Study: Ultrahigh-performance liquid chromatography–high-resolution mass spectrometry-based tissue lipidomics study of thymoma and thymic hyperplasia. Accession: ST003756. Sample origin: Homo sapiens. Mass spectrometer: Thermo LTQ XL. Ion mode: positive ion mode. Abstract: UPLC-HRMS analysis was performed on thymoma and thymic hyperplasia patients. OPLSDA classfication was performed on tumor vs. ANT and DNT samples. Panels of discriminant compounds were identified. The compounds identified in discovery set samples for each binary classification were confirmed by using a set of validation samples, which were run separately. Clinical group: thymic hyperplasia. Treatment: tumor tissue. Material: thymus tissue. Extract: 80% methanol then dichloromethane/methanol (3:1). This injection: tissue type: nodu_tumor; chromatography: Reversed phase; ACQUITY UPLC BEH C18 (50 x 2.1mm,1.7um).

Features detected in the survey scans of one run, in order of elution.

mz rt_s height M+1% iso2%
811.762 507 2.8e4 - -
810.242 507 2.7e4 - -
811.185 507 2.4e4 221 -
315.557 507 1.9e4 - -
283.645 507 1.9e4 - -
651.503 507 1.6e4 - -
198.083 508 9.1e4 - -
787.647 508 4.6e4 - -
810.406 508 4.3e4 105 -
812.569 508 4.0e4 - -
772.612 508 3.8e4 - -
811.743 508 3.5e4 - -
810.353 508 3.2e4 83 -
724.546 508 2.2e4 - -
199.619 508 1.8e4 - -
763.535 508 1.6e4 - -
682.487 508 1.5e4 - -
794.571 508 1.2e5 59 -
732.555 508 4.5e4 - -
810.270 508 2.7e4 - -
392.288 508 1.7e4 - -
524.638 508 1.5e4 - -
608.525 509 3.9e4 - -
720.554 509 3.6e4 55 -
932.620 510 6.8e4 42 -
786.706 510 5.2e4 - -
742.575 510 3.7e4 - -
429.515 510 3.1e4 - -
786.463 510 2.3e4 - -
764.561 510 2.0e4 - -
142.026 510 2.0e4 - -
315.563 510 1.5e4 - -
786.566 511 1.4e5 - -
738.544 511 9.5e4 43 -
786.651 511 9.3e4 - -
787.637 511 8.1e4 - -
634.540 511 6.7e4 - -
734.521 511 4.0e4 - -
796.586 511 3.5e4 - -
966.404 511 2.9e4 - -
836.555 511 2.4e4 - -
735.618 511 2.4e4 - -
836.655 511 2.3e4 - -
241.604 511 1.8e4 - -
812.560 512 3.3e4 - -
849.562 512 1.5e4 - -
812.543 513 9.9e4 - -
810.683 513 5.8e4 - -
760.496 513 5.0e4 - -
811.525 513 4.0e4 - -
177.034 513 3.5e4 - -
734.663 513 3.1e4 - -
810.409 513 2.6e4 - -
798.624 513 1.8e4 - -
734.544 514 1.5e5 28 -
905.593 514 1.2e5 47 -
811.571 514 1.0e5 - -
788.544 514 9.1e4 - -
734.475 514 3.4e4 - -
810.703 514 3.0e4 - -
734.676 514 3.0e4 - -
705.592 514 2.5e4 - -
788.572 514 2.4e4 - -
735.524 514 2.2e4 - -
734.462 514 2.0e4 - -
734.609 515 1.0e5 - -
782.606 515 9.1e4 46 -
818.603 515 4.7e4 58 -
734.468 515 2.5e4 - -
790.549 515 2.0e4 - -
734.685 515 1.9e4 - -
808.621 515 1.5e4 - -
734.632 515 5.2e4 - -
734.510 515 5.2e4 43 -
836.542 515 4.6e4 59 -
734.654 515 3.4e4 - -
760.735 515 3.0e4 - -
758.589 515 2.7e4 - -
760.403 515 2.3e4 102 -
760.392 515 2.2e4 - -
798.541 515 2.1e4 - -
734.709 515 2.0e4 - -
780.591 515 1.8e4 - -
787.695 515 1.6e4 - -
183.896 515 1.5e4 - -
760.687 516 4.1e4 - -
734.646 516 4.1e4 - -
734.482 516 3.1e4 - -
746.571 516 2.9e4 - -
734.669 516 2.3e4 - -
761.667 516 2.1e4 - -
733.561 516 1.8e4 - -
872.653 516 1.5e4 - -
810.577 517 1.5e5 - -
734.549 517 1.4e5 46 -
734.533 517 1.2e5 27 -
760.510 517 7.5e4 - -
760.643 517 6.6e4 - -
734.623 517 5.4e4 - -
760.673 517 4.3e4 50 -
